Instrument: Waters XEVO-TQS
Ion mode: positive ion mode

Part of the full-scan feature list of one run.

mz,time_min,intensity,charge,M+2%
242.358,10.44,2.0e7,-,-
109.094,10.44,2.0e7,-,-
242.294,10.44,1.9e7,-,-
241.910,10.44,1.9e7,-,-
174.735,10.44,1.8e7,-,-
95.388,10.44,1.8e7,-,-
96.925,10.44,1.7e7,-,-
343.786,10.44,1.7e7,-,-
630.302,10.44,1.7e7,-,-
109.158,10.44,1.7e7,-,-
249.978,10.46,3.6e7,-,-
94.940,10.46,3.1e7,-,-
95.196,10.46,3.0e7,-,-
95.068,10.46,3.0e7,-,-
81.042,10.46,2.5e7,-,-
241.846,10.46,2.1e7,-,-
94.620,10.46,2.0e7,-,-
242.038,10.46,2.0e7,-,-
282.316,10.46,1.8e7,-,-
381.116,10.46,1.8e7,-,-
276.809,10.46,1.6e7,-,-
80.914,10.48,2.4e7,-,-
80.658,10.48,2.3e7,-,-
174.799,10.48,2.3e7,-,-
282.252,10.48,2.2e7,-,-
249.658,10.48,2.2e7,-,-
241.974,10.48,2.0e7,-,-
281.995,10.48,1.9e7,-,-
371.127,10.48,1.9e7,-,-
423.438,10.48,1.9e7,-,-
80.594,10.48,1.9e7,-,-
282.380,10.48,1.8e7,-,-
282.060,10.48,1.8e7,-,-
250.299,10.49,3.5e7,-,-
250.427,10.49,3.3e7,-,-
249.914,10.49,3.3e7,-,-
249.722,10.49,2.7e7,-,-
366.517,10.49,2.7e7,-,-
80.786,10.49,2.2e7,-,-
366.581,10.49,2.1e7,-,-
81.235,10.49,2.1e7,-,-
381.180,10.49,1.9e7,-,-
366.645,10.49,1.9e7,-,-
250.555,10.49,1.9e7,-,-
423.246,10.49,1.8e7,-,-
81.299,10.49,1.8e7,-,-
381.052,10.49,1.8e7,-,-
370.935,10.49,1.8e7,-,-
319.454,10.49,1.8e7,-,-
250.235,10.51,3.7e7,-,-
95.004,10.51,3.4e7,-,-
250.363,10.51,3.2e7,-,-
250.491,10.51,2.4e7,-,-
174.863,10.51,2.2e7,-,-
282.188,10.51,2.1e7,-,-
282.124,10.51,2.0e7,-,-
203.232,10.51,2.0e7,-,-
109.222,10.51,2.0e7,-,-
203.040,10.51,2.0e7,-,-
202.848,10.51,1.9e7,-,-
132.725,10.51,1.6e7,-,-
203.168,10.53,2.1e7,-,-
175.376,10.53,2.0e7,-,-
279.178,10.53,1.8e7,-,-
680.688,10.53,1.5e7,-,-
120.941,10.54,2.4e7,-,-
95.324,10.54,2.4e7,-,-
241.782,10.54,2.2e7,-,-
423.054,10.54,1.8e7,-,-
422.926,10.54,1.8e7,-,-
380.988,10.54,1.7e7,-,-
203.296,10.54,1.6e7,-,-
108.773,10.54,1.6e7,-,-
319.390,10.56,1.8e7,-,-
423.374,10.56,1.8e7,-,-
695.541,10.56,1.7e7,-,-
256.638,10.56,1.7e7,-,-
149.376,10.58,2.6e7,-,-
657.448,10.58,2.3e7,-,-
175.248,10.58,2.2e7,-,-
657.192,10.58,2.2e7,-,-
94.684,10.58,2.2e7,-,-
695.156,10.58,2.1e7,-,-
680.624,10.58,2.1e7,-,-
133.173,10.58,1.9e7,-,-
121.198,10.59,2.3e7,-,-
657.064,10.59,2.3e7,-,-
136.055,10.59,2.3e7,-,-
657.320,10.59,2.2e7,-,-
148.479,10.59,2.2e7,-,-
135.799,10.59,2.2e7,-,-
657.384,10.59,2.2e7,-,-
120.749,10.59,2.1e7,-,-
301.910,10.59,2.1e7,-,-
302.230,10.59,2.0e7,-,-
657.256,10.59,2.0e7,-,-
302.294,10.59,2.0e7,-,-
132.853,10.59,1.9e7,-,-
132.789,10.59,1.7e7,-,-
657.512,10.59,1.7e7,-,-
630.238,10.59,1.6e7,-,-
301.974,10.61,2.1e7,-,-
301.718,10.61,2.1e7,-,-
133.237,10.61,2.0e7,-,-
302.358,10.61,2.0e7,-,-
657.128,10.61,2.0e7,-,-
302.038,10.61,1.9e7,-,-
162.888,10.61,1.7e7,-,-
300.565,10.63,2.6e7,-,-
300.629,10.64,5.3e7,-,-
301.589,10.64,3.3e7,-,-
301.654,10.64,2.9e7,-,-
302.102,10.64,2.1e7,-,-
135.991,10.64,2.1e7,-,-
301.846,10.64,2.0e7,-,-
301.526,10.66,5.3e7,-,-
148.543,10.66,3.6e7,-,-
229.807,10.66,3.2e7,-,-
302.166,10.66,2.1e7,-,-
695.220,10.66,2.1e7,-,-
132.917,10.66,1.9e7,-,-
318.942,10.66,1.9e7,-,-
203.232,10.66,1.7e7,-,-
121.134,10.68,3.0e7,-,-
121.070,10.68,2.8e7,-,-
120.877,10.68,2.7e7,-,-
121.005,10.68,2.4e7,-,-
120.813,10.68,2.4e7,-,-
121.262,10.68,2.3e7,-,-
120.685,10.68,2.1e7,-,-
203.040,10.68,2.1e7,-,-
135.927,10.68,2.0e7,-,-
117.803,10.68,1.9e7,-,-
695.348,10.68,1.9e7,-,-
422.990,10.68,1.7e7,-,-
111.143,10.69,2.6e7,-,-
111.015,10.69,2.5e7,-,-
110.887,10.69,2.3e7,-,-
393.665,10.69,2.1e7,-,-
370.487,10.69,2.1e7,-,-
82.836,10.69,2.1e7,-,-
695.477,10.69,1.8e7,-,-
80.722,10.69,1.8e7,-,-
369.654,10.71,4.8e7,-,-
369.718,10.71,3.9e7,-,-
393.089,10.71,3.2e7,-,-
369.782,10.71,3.0e7,-,-
155.203,10.71,2.9e7,-,-
370.295,10.71,2.6e7,-,-
370.359,10.71,2.5e7,-,-
392.769,10.71,2.5e7,-,-
110.823,10.71,2.3e7,-,-
154.563,10.71,2.2e7,-,-
135.863,10.71,2.0e7,-,-
279.242,10.71,1.8e7,-,-
228.527,10.71,1.8e7,-,-
148.607,10.73,3.8e7,-,-
149.312,10.73,3.7e7,-,-
155.139,10.73,3.1e7,-,-
154.755,10.73,3.0e7,-,-
154.947,10.73,3.0e7,-,-
155.011,10.73,2.9e7,-,-
368.630,10.73,2.9e7,-,-
154.819,10.73,2.8e7,-,-
111.207,10.73,2.2e7,-,-
111.271,10.73,2.2e7,-,-
136.183,10.73,2.1e7,-,-
110.759,10.73,2.1e7,-,-
440.726,10.73,2.0e7,-,-
164.361,10.73,1.9e7,-,-
155.075,10.74,3.1e7,-,-
370.167,10.74,3.0e7,-,-
155.267,10.74,2.9e7,-,-
154.883,10.74,2.9e7,-,-
154.691,10.74,2.9e7,-,-
111.079,10.74,2.8e7,-,-
370.231,10.74,2.7e7,-,-
154.627,10.74,2.6e7,-,-
370.423,10.74,2.6e7,-,-
393.601,10.74,2.4e7,-,-
83.092,10.74,2.2e7,-,-
136.247,10.74,2.1e7,-,-
441.814,10.74,1.8e7,-,-
369.975,10.76,2.3e7,-,-
257.535,10.76,2.2e7,-,-
82.772,10.76,2.0e7,-,-
83.220,10.76,2.0e7,-,-
369.846,10.78,3.0e7,-,-
370.039,10.78,2.6e7,-,-
155.331,10.78,2.4e7,-,-
630.558,10.78,2.0e7,-,-
370.615,10.78,1.7e7,-,-
393.473,10.79,2.9e7,-,-
392.897,10.79,2.8e7,-,-
370.103,10.79,2.6e7,-,-
369.910,10.79,2.5e7,-,-
110.951,10.79,2.2e7,-,-
136.119,10.79,2.0e7,-,-
80.786,10.79,1.7e7,-,-
676.334,10.79,1.7e7,-,-
